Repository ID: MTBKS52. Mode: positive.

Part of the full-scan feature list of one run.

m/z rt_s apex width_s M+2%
157.080 988 6.9e1 39 -
158.962 989 7.8e1 26 -
604.561 990 8.7e1 9 -
620.593 990 8.2e1 9 -
568.565 991 8.1e1 17 -
430.907 992 7.4e1 6 -
636.622 993 7.6e1 17 -
101.068 993 1.3e2 116 -
524.508 993 6.8e1 3 -
636.631 995 7.0e1 4 -
618.577 997 8.1e1 4 -
226.948 997 1.4e2 37 -
578.546 998 8.3e1 3 -
430.900 998 7.8e1 5 -
413.254 1001 1.3e3 3 -
414.263 1001 4.1e2 4 -
391.277 1001 2.4e2 4 -
393.288 1003 3.7e2 5 -
394.298 1003 8.4e1 4 -
604.568 1003 8.2e1 12 -
576.537 1005 7.6e1 9 -
226.948 1007 1.4e2 9 -
632.596 1008 7.8e1 18 -
590.549 1009 9.1e1 32 -
582.576 1010 8.1e1 9 -
606.575 1011 1.1e2 4 -
622.608 1011 9.5e1 11 -
564.540 1011 8.9e1 13 -
604.562 1012 8.7e1 10 -
541.108 1014 8.7e1 5 -
393.288 1014 2.4e2 5 5
536.161 1015 1.5e2 4 -
550.521 1015 8.9e1 26 -
537.155 1015 7.8e1 5 -
576.537 1016 7.9e1 8 -
620.604 1016 8.8e1 8 -
592.566 1018 1.1e2 41 -
632.595 1018 7.3e1 6 -
618.574 1018 6.8e1 5 -
630.582 1018 6.8e1 22 -
622.606 1019 8.1e1 7 -
340.352 1021 4.8e2 3 -
697.645 1021 7.9e1 5 -
675.659 1021 6.7e2 3 -
338.867 1021 5.7e2 2 -
321.308 1021 3.9e2 4 -
338.772 1021 2.0e2 3 -
340.026 1021 1.9e2 2 -
406.318 1021 1.7e2 4 -
228.192 1021 1.5e2 4 -
360.318 1021 1.4e2 6 -
266.166 1021 1.3e2 4 -
339.651 1021 8.7e1 3 -
250.170 1022 6.2e2 4 -
312.321 1022 1.6e2 4 -
251.179 1022 1.1e2 4 -
588.523 1022 7.3e1 3 -
685.421 1022 6.7e1 6 -
959.551 1023 9.3e1 8 -
265.960 1024 7.7e1 17 -
636.628 1024 1.0e2 20 -
552.537 1024 9.2e1 4 -
607.576 1025 7.1e1 4 -
621.607 1025 6.8e1 5 -
650.637 1025 9.0e1 19 -
554.552 1025 8.8e1 38 -
564.537 1026 1.2e2 44 -
658.611 1026 7.4e1 15 -
540.540 1026 6.9e1 10 -
608.596 1026 1.4e2 54 -
638.636 1026 9.9e1 5 -
588.532 1026 7.4e1 13 -
536.505 1026 7.4e1 46 -
579.558 1026 6.9e1 8 -
594.582 1027 1.3e2 81 -
568.566 1027 1.2e2 39 -
620.597 1027 1.4e2 60 -
550.519 1027 1.0e2 15 -
526.513 1027 7.9e1 6 -
688.649 1027 7.1e1 12 -
594.578 1028 1.4e2 11 -
578.549 1028 1.3e2 16 -
580.566 1028 1.3e2 39 -
607.584 1028 7.2e1 10 -
632.599 1028 1.0e2 46 -
574.515 1028 6.8e1 6 -
554.547 1029 8.4e1 3 -
644.595 1029 7.8e1 9 -
664.653 1029 7.2e1 17 -
622.613 1029 1.3e2 42 -
590.552 1029 1.1e2 22 -
576.533 1029 1.1e2 24 -
630.584 1029 8.7e1 6 -
616.564 1030 8.2e1 12 -
582.585 1030 1.1e2 11 -
526.522 1030 7.1e1 21 -
624.623 1031 8.7e1 26 -
660.627 1031 8.2e1 11 -
674.640 1031 8.1e1 43 -
610.614 1031 1.0e2 3 -
338.337 1031 8.9e1 6 -
534.491 1031 6.9e1 10 -
662.634 1032 9.1e1 4 -
652.636 1032 7.3e1 7 -
618.582 1033 1.1e2 53 -
596.600 1033 1.0e2 6 -
562.518 1033 9.2e1 23 -
644.603 1033 8.3e1 6 -
574.522 1033 7.0e1 18 -
606.582 1034 1.4e2 56 -
616.570 1034 8.1e1 7 -
676.664 1034 7.6e1 3 -
524.507 1034 7.5e1 13 -
658.605 1034 6.7e1 7 -
662.645 1034 9.2e1 3 -
548.504 1034 8.6e1 52 -
594.588 1035 1.4e2 4 -
536.506 1035 9.1e1 30 -
694.482 1036 3.8e2 7 -
763.502 1036 3.6e2 6 -
750.509 1036 1.6e2 7 -
650.636 1036 9.0e1 5 -
701.396 1036 8.0e1 5 -
685.421 1036 1.3e3 6 13
764.514 1036 3.0e2 8 11
663.441 1036 2.6e2 7 -
742.483 1036 1.8e2 6 -
680.466 1036 7.5e1 5 -
708.497 1037 3.2e2 7 21
660.625 1037 9.1e1 11 -
630.580 1037 8.1e1 13 -
610.611 1038 1.0e2 10 -
607.579 1038 6.8e1 14 -
662.640 1039 9.1e1 8 -
566.876 1039 7.0e1 21 -
526.514 1040 7.0e1 7 -
421.318 1040 2.0e2 8 -
616.560 1041 7.7e1 4 -
582.582 1041 9.1e1 4 -
576.539 1042 1.1e2 8 -
526.522 1043 8.1e1 16 -
634.612 1044 1.2e2 39 -
566.546 1044 1.0e2 4 -
265.958 1044 9.3e1 21 -
524.502 1044 7.6e1 19 -
619.584 1044 6.8e1 5 -
636.630 1045 1.1e2 10 -
562.524 1045 9.1e1 6 -
588.541 1045 6.9e1 4 -
540.537 1045 7.8e1 10 -
566.552 1046 1.2e2 23 -
550.521 1046 1.0e2 23 -
660.620 1046 8.3e1 8 -
578.554 1047 1.2e2 8 -
644.596 1047 7.7e1 16 -
678.667 1048 6.8e1 18 -
604.567 1048 1.2e2 51 -
595.588 1048 8.2e1 22 -
115.083 1048 7.0e1 64 -
797.502 1049 3.9e2 3 -
590.545 1049 1.0e2 4 -
662.647 1049 8.7e1 8 -
676.656 1049 8.5e1 22 -
538.515 1049 9.1e1 4 -
548.507 1049 8.2e1 17 -
648.626 1050 1.1e2 74 -
582.581 1050 9.8e1 24 53
590.553 1050 9.9e1 16 -
596.589 1051 1.1e2 11 -
552.536 1051 1.1e2 31 -
636.621 1051 9.8e1 6 -
630.584 1051 8.2e1 6 -
660.629 1051 7.8e1 6 -
616.562 1051 7.6e1 14 -
524.510 1051 7.6e1 11 -
498.886 1051 7.0e1 3 -
606.584 1051 1.2e2 6 -
554.548 1051 9.3e1 19 -
662.640 1052 7.7e1 7 -
592.565 1052 1.2e2 17 -
562.515 1052 8.4e1 7 -
602.551 1052 8.4e1 32 -
540.529 1052 7.5e1 5 -
621.597 1052 6.8e1 8 -
538.520 1053 9.4e1 34 -
560.511 1053 7.2e1 4 -
606.574 1053 1.0e2 4 -
576.529 1053 9.1e1 21 -
646.611 1054 1.0e2 32 -
664.658 1054 7.4e1 3 -
658.605 1054 7.2e1 17 -
498.893 1057 1.2e2 4 -
608.590 1057 1.0e2 3 -
430.906 1058 2.4e2 14 -
566.879 1058 1.5e2 8 -
906.806 1058 1.1e2 8 -
226.948 1059 3.5e2 39 -
770.833 1059 1.5e2 9 -
634.867 1059 1.5e2 10 -
362.921 1059 1.4e2 14 -
974.791 1059 8.9e1 7 -
1042.779 1059 8.6e1 8 -
467.098 1059 7.9e1 3 -
702.854 1059 1.6e2 10 -
158.961 1059 1.5e2 48 -
838.825 1060 1.3e2 10 -
634.623 1061 8.4e1 5 -
636.621 1061 9.2e1 6 -
562.521 1061 7.5e1 12 -
664.646 1061 7.3e1 5 -
616.570 1061 7.1e1 7 -
638.633 1062 7.5e1 9 -
660.620 1062 6.8e1 7 -
578.548 1063 1.0e2 5 -
608.599 1064 1.2e2 9 -
676.656 1064 8.1e1 9 -
594.586 1064 1.2e2 5 -
590.545 1064 9.6e1 9 -
646.614 1064 9.0e1 16 -
550.516 1064 8.5e1 7 -
526.520 1064 7.9e1 8 -
606.582 1065 1.1e2 12 -
622.607 1065 1.1e2 11 -
610.603 1065 1.0e2 6 -
576.537 1065 8.2e1 5 -
540.535 1065 8.0e1 13 -
554.546 1065 7.8e1 5 -
536.508 1065 7.5e1 3 -
580.565 1065 1.2e2 16 -
596.598 1065 1.0e2 14 -
650.637 1065 9.5e1 26 -
568.567 1065 8.3e1 7 -
624.627 1065 8.2e1 7 -
664.657 1065 8.0e1 10 -
646.607 1065 7.8e1 4 -
616.561 1065 7.6e1 6 -
660.631 1066 8.2e1 6 -
602.551 1066 7.5e1 11 -
594.577 1067 1.1e2 3 -
621.592 1067 7.3e1 7 -
524.502 1067 7.2e1 10 -
588.533 1067 7.5e1 13 -
144.978 1068 3.0e2 14 -
146.978 1068 1.4e2 14 -
103.955 1068 9.8e1 6 -
490.804 1069 5.3e2 2 -
453.774 1069 5.2e2 2 -
145.951 1069 4.0e2 2 -
449.783 1069 3.7e2 2 -
486.809 1069 2.5e2 4 -
488.814 1069 1.3e2 4 -
447.784 1069 1.1e2 3 -
495.802 1069 6.7e1 2 -
139.984 1069 3.4e2 3 -
140.990 1069 2.1e2 2 -
445.784 1069 1.1e2 4 -
102.506 1069 1.0e2 2 -
312.885 1069 8.6e1 3 -
243.885 1069 8.2e1 5 -
121.957 1069 8.0e1 2 -
107.960 1069 7.1e1 3 -
421.787 1070 1.4e2 3 -
308.886 1070 9.4e1 3 -
304.881 1070 7.2e1 4 -
186.953 1070 2.9e2 8 -
242.880 1070 8.7e1 6 -
182.965 1071 2.7e2 5 -
128.949 1071 2.3e2 15 -
169.974 1071 8.9e1 10 -
111.981 1071 1.1e2 3 -
112.959 1071 8.1e1 3 -
158.955 1072 4.6e2 4 -
241.879 1072 3.8e2 6 -
131.928 1073 1.7e2 3 -
199.974 1074 1.9e2 3 -
275.883 1074 1.4e2 4 -
112.955 1074 6.8e1 16 -
258.882 1075 1.5e2 23 -
111.976 1075 1.2e2 7 -
303.876 1075 8.4e1 5 -
141.953 1076 5.9e2 47 -
130.963 1076 2.6e2 19 -
110.015 1076 2.2e2 16 -
182.976 1076 1.9e2 9 -
159.964 1076 8.3e1 13 -
139.966 1076 8.2e1 4 -
147.965 1076 8.0e1 14 -
154.986 1078 1.5e2 16 -
234.942 1078 1.5e2 10 -
111.972 1078 1.1e2 5 -
113.958 1082 5.9e2 28 -
114.965 1083 7.4e1 24 -
182.982 1084 1.3e2 11 -
159.963 1085 7.8e1 12 -
111.969 1087 8.0e1 11 -
246.858 1089 1.0e2 8 -
193.915 1095 7.0e1 13 -
258.880 1098 7.4e1 12 -
158.962 1143 7.4e1 4 -
158.957 1155 6.8e1 3 -
